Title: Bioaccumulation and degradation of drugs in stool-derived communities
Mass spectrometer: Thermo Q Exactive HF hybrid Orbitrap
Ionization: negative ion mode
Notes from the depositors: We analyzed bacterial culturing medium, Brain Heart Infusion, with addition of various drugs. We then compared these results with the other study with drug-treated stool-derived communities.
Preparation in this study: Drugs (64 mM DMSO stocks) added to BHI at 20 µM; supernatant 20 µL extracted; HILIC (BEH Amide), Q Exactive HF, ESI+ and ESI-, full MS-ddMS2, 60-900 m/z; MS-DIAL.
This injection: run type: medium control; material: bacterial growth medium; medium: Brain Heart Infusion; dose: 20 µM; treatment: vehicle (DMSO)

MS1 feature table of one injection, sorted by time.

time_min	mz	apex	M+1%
2.09	125.024	1.7e5	-
2.09	332.114	1.6e5	-
2.09	391.221	1.4e5	-
2.09	201.053	1.3e5	-
2.09	313.098	1.3e5	-
2.10	519.159	1.2e6	21
2.10	173.056	1.1e6	-
2.10	316.167	1.1e6	19
2.10	442.218	4.3e5	18
2.10	295.053	4.1e5	-
2.10	143.045	3.5e5	-
2.10	537.240	3.0e5	-
2.10	391.149	2.6e5	-
2.10	215.086	2.3e5	-
2.10	145.991	2.1e5	-
2.10	187.941	2.0e5	-
2.10	413.277	1.6e5	-
2.10	279.070	1.5e5	-
2.10	297.050	1.4e5	-
2.10	64.770	1.2e5	-
2.10	144.029	1.1e6	-
2.10	509.237	3.9e5	-
2.10	763.372	2.3e5	-
2.10	364.201	2.2e5	-
2.10	539.267	1.8e5	-
2.10	685.361	1.5e5	-
2.10	191.001	1.5e5	-
2.10	92.006	1.3e5	-
2.10	359.108	1.2e5	-
2.11	128.035	1.0e6	-
2.11	527.157	2.5e5	-
2.11	375.121	2.0e5	-
2.11	404.113	1.9e5	-
2.11	488.184	1.3e5	-
2.11	188.035	1.3e5	-
2.12	245.114	9.9e5	9
2.12	441.236	8.9e5	21
2.12	234.101	6.4e5	-
2.12	61.987	5.6e5	-
2.12	493.188	3.7e5	-
